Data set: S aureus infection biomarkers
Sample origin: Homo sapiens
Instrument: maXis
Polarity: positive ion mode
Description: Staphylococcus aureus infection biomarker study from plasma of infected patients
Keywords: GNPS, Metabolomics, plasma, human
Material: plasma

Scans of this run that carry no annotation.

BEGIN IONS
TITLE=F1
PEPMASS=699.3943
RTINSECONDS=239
697.876 17
697.374 58
696.873 93
696.371 100
525.288 20
481.260 27
437.234 24
393.210 16
349.182 20
305.157 22
261.131 12
177.112 21
133.084 48
89.058 15
END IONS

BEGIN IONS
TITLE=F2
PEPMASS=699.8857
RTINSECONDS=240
699.879 100
697.876 6
697.371 12
696.869 25
696.368 20
525.286 8
481.262 9
437.235 9
393.208 7
349.183 5
305.155 5
261.129 5
177.109 5
133.084 14
END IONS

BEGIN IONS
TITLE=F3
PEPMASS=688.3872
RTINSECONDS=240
569.322 36
526.292 24
525.287 62
481.261 93
437.234 72
393.207 63
349.184 61
305.154 58
283.174 24
261.129 59
177.111 59
133.084 100
111.044 30
89.058 40
END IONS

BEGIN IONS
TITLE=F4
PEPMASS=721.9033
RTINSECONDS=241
721.893 100
719.888 6
719.386 12
718.885 21
718.383 17
569.311 3
525.287 6
481.262 8
437.235 6
393.208 5
349.180 4
305.157 4
177.111 5
133.084 12
END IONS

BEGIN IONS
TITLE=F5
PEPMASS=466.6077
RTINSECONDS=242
437.239 12
288.163 13
239.154 12
203.067 37
195.122 13
177.110 43
155.065 16
151.099 14
137.057 33
133.084 100
111.043 38
99.041 18
95.047 12
87.041 12
END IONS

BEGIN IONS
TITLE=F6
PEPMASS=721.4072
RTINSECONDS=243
719.389 39
718.887 60
718.383 88
569.314 20
525.286 30
481.261 31
437.236 31
393.209 25
349.180 23
305.156 17
199.095 17
177.110 46
133.085 100
89.058 25
END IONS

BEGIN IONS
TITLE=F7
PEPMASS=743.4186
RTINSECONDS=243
741.903 18
741.399 57
740.898 75
740.398 100
569.314 14
525.289 22
481.261 24
437.236 21
393.209 18
349.183 19
305.157 14
177.111 18
133.084 46
89.058 13
END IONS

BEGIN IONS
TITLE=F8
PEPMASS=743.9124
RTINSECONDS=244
743.905 100
741.399 12
740.897 21
740.394 15
569.313 9
525.289 14
481.262 14
437.238 10
393.209 11
305.155 9
287.146 7
177.110 22
133.084 44
89.058 9
END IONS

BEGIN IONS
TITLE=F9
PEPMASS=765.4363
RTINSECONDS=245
763.909 15
763.409 59
762.913 71
762.408 100
569.312 15
525.287 31
481.260 29
437.235 26
393.207 24
349.180 18
305.156 22
261.129 13
177.110 29
133.083 59
END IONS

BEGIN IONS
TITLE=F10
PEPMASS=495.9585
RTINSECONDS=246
255.212 15
199.096 12
195.120 18
177.112 21
157.095 21
155.069 19
137.055 45
133.083 100
113.059 14
111.042 35
109.061 13
95.049 12
89.058 53
87.041 17
END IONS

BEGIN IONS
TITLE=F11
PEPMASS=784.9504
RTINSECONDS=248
657.361 13
613.341 21
569.314 33
525.286 49
481.260 50
437.233 43
393.208 28
349.183 35
331.171 18
305.155 18
287.147 13
177.112 52
133.084 100
89.059 21
END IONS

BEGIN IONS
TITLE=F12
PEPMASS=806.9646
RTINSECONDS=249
657.369 16
613.339 27
569.310 44
525.285 47
481.260 43
437.235 33
393.208 26
349.181 27
331.173 14
305.156 25
177.111 54
155.069 15
133.084 100
89.058 26
END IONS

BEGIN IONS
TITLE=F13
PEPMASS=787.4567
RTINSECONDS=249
569.316 12
525.283 12
481.261 18
437.233 12
393.207 10
287.145 10
283.174 12
177.111 44
155.069 14
137.058 12
134.087 10
133.084 100
89.057 22
87.041 9
END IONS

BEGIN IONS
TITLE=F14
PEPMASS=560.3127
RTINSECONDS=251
525.288 82
489.181 24
482.270 26
481.257 100
437.234 79
393.210 52
349.182 25
305.155 37
277.096 26
261.132 28
217.102 23
177.107 27
133.084 73
111.041 39
END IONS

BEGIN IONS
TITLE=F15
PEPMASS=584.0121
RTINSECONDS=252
569.317 30
525.288 34
481.262 33
437.234 25
393.213 28
349.182 16
251.081 18
201.087 22
177.111 28
155.069 22
137.058 17
133.084 100
89.058 44
87.045 16
END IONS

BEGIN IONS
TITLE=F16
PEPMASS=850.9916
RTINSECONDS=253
613.331 27
569.310 27
525.292 47
481.262 47
437.237 27
331.171 18
305.160 21
243.123 20
199.092 18
177.111 72
175.093 23
133.084 100
131.069 18
89.058 36
END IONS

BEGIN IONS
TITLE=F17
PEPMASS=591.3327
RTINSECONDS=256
569.303 14
525.286 13
481.261 20
468.252 13
467.242 17
437.231 16
415.142 8
393.214 12
345.184 11
344.170 48
343.166 100
305.154 11
177.106 9
133.084 17
END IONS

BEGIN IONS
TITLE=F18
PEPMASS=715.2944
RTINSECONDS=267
613.346 2
569.314 3
482.256 2
438.244 2
370.147 11
369.140 49
339.118 4
338.115 20
337.115 100
325.126 3
251.080 3
177.109 3
133.085 7
109.106 2
END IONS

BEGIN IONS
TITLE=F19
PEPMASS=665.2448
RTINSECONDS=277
443.159 9
341.112 10
333.112 11
316.102 12
315.134 100
315.095 53
291.094 15
234.098 10
233.091 72
232.079 12
205.095 33
188.066 28
187.081 9
162.051 9
END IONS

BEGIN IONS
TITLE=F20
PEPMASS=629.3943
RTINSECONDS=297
400.330 9
399.324 42
382.317 38
381.315 100
345.146 13
325.262 8
299.139 7
255.213 13
161.129 7
159.117 9
149.126 8
145.101 9
143.082 9
141.018 8
END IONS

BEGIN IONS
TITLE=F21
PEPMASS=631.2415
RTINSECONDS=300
470.256 8
452.252 15
385.208 12
382.309 8
381.312 14
371.115 8
346.149 21
345.144 100
269.092 8
255.113 15
239.177 8
228.088 11
227.085 14
180.097 8
END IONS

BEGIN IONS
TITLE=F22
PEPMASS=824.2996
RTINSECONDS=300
355.185 9
316.139 11
285.149 8
244.094 8
235.108 21
226.119 10
208.109 9
207.112 100
187.065 8
136.075 16
129.099 21
121.083 13
120.079 70
84.041 8
END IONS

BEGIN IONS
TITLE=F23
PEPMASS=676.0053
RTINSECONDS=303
676.007 100
398.836 12
372.821 4
284.253 3
267.151 3
208.118 3
207.116 6
187.071 3
159.088 3
159.072 3
120.078 4
110.069 2
100.112 14
86.091 4
END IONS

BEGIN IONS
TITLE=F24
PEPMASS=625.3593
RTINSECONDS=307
623.034 33
622.029 100
558.019 5
541.007 3
540.007 15
478.988 2
477.991 5
475.989 4
455.988 3
413.978 2
393.969 4
194.116 6
END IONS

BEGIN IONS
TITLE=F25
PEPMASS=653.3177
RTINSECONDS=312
531.245 22
530.256 26
446.198 25
445.195 76
444.181 36
443.180 100
415.181 12
385.170 12
331.168 17
328.147 17
302.159 12
301.154 86
299.138 12
115.036 12
END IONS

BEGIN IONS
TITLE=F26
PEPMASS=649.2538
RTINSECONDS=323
445.196 39
443.172 11
428.151 11
427.190 25
371.156 9
326.125 24
315.168 9
315.137 11
302.162 13
300.143 33
299.136 100
255.109 9
207.109 9
159.083 9
END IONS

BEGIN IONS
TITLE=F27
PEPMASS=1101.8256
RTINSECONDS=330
815.419 9
703.340 9
702.341 15
440.213 20
417.214 25
416.211 100
398.203 24
270.145 12
248.123 55
147.075 27
136.075 39
130.048 10
129.101 12
120.080 39
END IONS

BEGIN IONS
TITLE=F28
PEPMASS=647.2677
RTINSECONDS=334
647.268 23
443.185 9
441.165 10
329.149 6
327.131 7
301.117 10
300.142 21
299.138 100
286.131 5
285.122 6
273.121 5
255.112 8
205.094 6
190.086 6
END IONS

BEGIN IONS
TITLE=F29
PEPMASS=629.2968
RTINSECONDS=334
597.270 7
504.253 9
329.181 5
327.165 15
325.151 11
317.144 9
314.156 24
313.152 100
297.128 10
285.116 13
271.136 5
241.137 6
213.093 6
202.083 17
END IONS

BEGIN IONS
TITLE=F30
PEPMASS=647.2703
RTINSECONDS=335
647.267 21
443.180 11
441.163 13
413.169 4
329.149 6
327.132 10
301.118 9
300.141 22
299.137 100
286.127 5
285.119 5
255.110 11
205.096 7
190.085 10
END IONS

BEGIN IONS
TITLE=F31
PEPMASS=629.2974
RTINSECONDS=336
597.261 6
504.243 5
381.173 10
339.165 8
327.158 14
325.149 14
315.170 5
314.151 25
313.149 100
285.119 13
243.112 7
216.092 8
202.079 27
146.055 5
END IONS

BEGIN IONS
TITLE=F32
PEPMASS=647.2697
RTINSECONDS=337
647.271 17
443.182 10
441.163 11
413.168 7
327.133 10
313.154 14
301.148 6
301.117 12
300.141 20
299.138 100
283.106 5
255.112 12
205.096 6
190.085 5
END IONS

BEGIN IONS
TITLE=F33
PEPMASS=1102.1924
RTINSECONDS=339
815.419 16
702.335 12
440.210 33
417.218 19
416.212 100
398.202 24
249.120 14
248.123 58
230.111 15
216.096 14
147.074 27
136.074 50
130.048 26
120.080 49
END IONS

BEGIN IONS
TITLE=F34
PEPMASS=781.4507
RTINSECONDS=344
438.192 30
438.116 4
437.191 100
368.247 8
367.245 33
313.151 3
227.101 3
185.074 3
184.071 35
170.059 3
159.089 5
146.977 3
136.069 3
120.078 9
END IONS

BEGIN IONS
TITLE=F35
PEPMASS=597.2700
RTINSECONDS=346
597.272 96
537.251 3
523.237 5
465.227 4
313.154 10
312.143 19
311.138 92
299.136 11
298.123 17
297.122 100
285.120 6
279.114 4
253.132 7
227.117 3
END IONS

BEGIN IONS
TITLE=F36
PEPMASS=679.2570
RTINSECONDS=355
543.228 14
330.148 22
329.149 100
316.097 13
315.093 67
301.151 32
297.120 18
269.130 17
233.088 20
207.108 14
189.099 21
188.068 23
162.052 17
148.072 12
END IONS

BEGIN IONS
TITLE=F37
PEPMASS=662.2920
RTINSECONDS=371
662.290 9
457.194 10
455.177 14
383.158 4
341.148 10
340.141 4
329.150 5
315.133 9
314.157 25
313.154 100
300.148 6
299.133 5
255.112 15
190.086 5
END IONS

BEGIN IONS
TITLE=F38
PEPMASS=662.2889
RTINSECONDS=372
662.284 9
457.197 11
455.185 16
427.186 7
342.154 6
341.147 10
329.150 7
315.141 7
314.157 22
313.154 100
300.147 11
255.114 11
205.096 10
190.084 7
END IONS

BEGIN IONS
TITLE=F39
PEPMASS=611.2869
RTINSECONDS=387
611.287 72
579.258 3
537.253 4
531.386 2
465.231 3
313.152 11
312.141 21
311.138 100
299.139 3
285.123 4
283.143 2
279.112 4
237.103 2
227.116 2
END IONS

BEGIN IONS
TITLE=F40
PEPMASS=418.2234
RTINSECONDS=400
355.109 4
339.220 4
321.142 100
299.057 3
273.041 6
255.035 4
241.178 3
221.054 77
216.971 5
203.044 22
198.965 7
177.124 3
146.980 67
141.087 11
END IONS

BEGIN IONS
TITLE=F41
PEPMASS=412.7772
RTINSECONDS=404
365.231 8
355.213 9
341.239 12
339.219 12
338.208 20
337.205 100
337.162 12
319.192 26
184.074 11
181.023 8
163.015 28
137.133 9
125.001 10
87.100 10
END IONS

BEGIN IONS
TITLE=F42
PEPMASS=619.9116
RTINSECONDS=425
558.015 33
541.011 6
540.004 100
477.988 42
475.990 22
457.980 9
455.984 23
415.972 12
413.977 18
393.970 25
351.960 11
331.952 17
247.929 5
125.992 6
END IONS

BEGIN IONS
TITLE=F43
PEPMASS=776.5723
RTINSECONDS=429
776.570 6
721.466 5
597.477 7
575.502 6
301.276 4
258.254 4
221.135 6
186.074 4
185.074 10
184.072 100
177.110 13
146.981 7
133.085 15
89.060 4
END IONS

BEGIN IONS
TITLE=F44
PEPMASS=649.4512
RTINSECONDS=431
649.449 100
313.143 2
305.154 2
297.194 2
184.069 16
173.117 3
133.102 2
121.097 2
101.061 2
END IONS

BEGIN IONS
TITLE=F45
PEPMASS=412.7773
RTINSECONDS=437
359.244 4
355.221 4
345.212 6
341.233 9
341.190 4
338.207 19
337.205 100
320.202 7
319.193 24
257.108 4
184.072 12
180.957 7
163.016 25
125.003 6
END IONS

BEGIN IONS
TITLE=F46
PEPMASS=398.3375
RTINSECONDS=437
357.233 15
339.215 58
338.207 13
337.202 100
331.212 17
321.209 23
319.193 23
313.201 17
295.192 11
216.978 12
184.074 47
181.027 19
163.015 47
124.999 19
END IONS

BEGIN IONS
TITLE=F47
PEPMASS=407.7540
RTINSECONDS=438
336.187 5
335.159 6
331.207 7
264.265 36
199.020 5
189.005 10
185.074 8
184.071 100
184.036 8
172.990 6
163.014 13
130.998 5
124.999 17
86.094 5
END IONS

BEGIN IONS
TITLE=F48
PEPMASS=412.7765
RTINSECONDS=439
347.232 7
341.232 13
339.201 9
338.211 19
337.202 100
323.215 8
319.192 44
311.287 6
216.980 7
184.071 23
180.956 9
163.016 25
110.976 6
98.986 8
END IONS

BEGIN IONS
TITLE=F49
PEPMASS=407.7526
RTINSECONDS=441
313.203 11
265.271 11
264.269 29
257.999 7
211.024 7
190.998 8
189.003 7
185.070 8
184.070 100
174.988 19
163.011 18
142.979 9
124.999 24
104.106 7
END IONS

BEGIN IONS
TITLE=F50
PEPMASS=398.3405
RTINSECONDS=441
355.213 12
339.222 58
338.208 24
337.204 100
331.222 14
321.209 19
319.193 35
313.200 18
311.290 13
295.190 11
216.980 15
184.072 35
163.015 21
124.997 11
END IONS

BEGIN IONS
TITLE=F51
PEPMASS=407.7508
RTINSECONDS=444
355.192 5
333.156 5
265.269 9
264.266 38
189.005 13
185.009 8
184.071 100
181.031 5
174.986 6
171.036 5
163.016 18
157.012 8
124.997 16
86.094 5
END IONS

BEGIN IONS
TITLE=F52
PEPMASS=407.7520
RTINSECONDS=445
354.195 5
335.160 5
334.165 6
331.211 5
265.269 9
264.266 40
262.253 6
241.059 5
185.009 8
184.071 100
164.993 5
163.014 19
124.998 18
86.093 5
END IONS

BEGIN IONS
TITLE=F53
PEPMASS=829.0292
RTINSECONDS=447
769.485 4
649.519 8
646.491 6
645.484 9
525.290 7
481.266 4
478.319 5
349.181 5
310.283 8
309.277 43
185.074 7
184.072 100
146.981 11
133.084 7
END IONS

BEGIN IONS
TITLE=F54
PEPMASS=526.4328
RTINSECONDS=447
506.358 5
478.334 10
357.236 5
339.232 6
337.202 11
327.198 8
321.213 7
319.191 8
239.151 7
185.074 13
184.073 100
133.084 15
124.997 8
104.106 24
END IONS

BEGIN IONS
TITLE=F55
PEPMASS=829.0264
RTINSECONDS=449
769.481 6
645.480 10
525.290 6
481.259 5
311.280 5
310.282 19
309.278 85
287.146 5
265.249 6
185.077 7
184.071 100
177.115 6
146.982 11
133.085 14
END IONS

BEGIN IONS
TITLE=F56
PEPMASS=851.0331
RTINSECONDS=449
525.284 5
502.329 5
481.258 8
437.225 9
393.210 6
375.202 5
353.305 6
349.186 5
310.281 22
309.278 100
185.072 5
184.072 44
177.111 10
133.084 22
END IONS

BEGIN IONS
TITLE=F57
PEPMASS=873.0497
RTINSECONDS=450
525.284 3
481.264 6
437.233 3
393.206 7
349.182 5
331.176 3
310.282 30
309.277 100
305.155 3
243.119 3
184.072 12
177.111 13
133.086 15
89.059 4
END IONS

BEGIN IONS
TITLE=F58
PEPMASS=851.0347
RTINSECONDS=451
525.291 5
481.262 8
393.214 5
375.202 4
349.183 6
311.281 4
310.280 26
309.277 100
305.154 4
265.250 5
184.073 27
177.111 13
155.071 4
133.084 14
END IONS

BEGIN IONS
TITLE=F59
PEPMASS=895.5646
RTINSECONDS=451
525.285 5
481.259 4
437.238 5
393.210 5
349.181 3
327.200 3
310.281 26
309.277 100
309.222 4
305.155 4
184.070 3
177.112 7
133.085 16
89.059 4
END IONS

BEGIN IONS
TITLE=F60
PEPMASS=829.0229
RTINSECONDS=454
770.487 3
769.476 3
646.489 5
645.481 10
525.290 3
437.235 4
349.181 3
310.280 22
309.277 100
305.154 3
184.071 32
177.109 7
146.980 7
133.084 12
END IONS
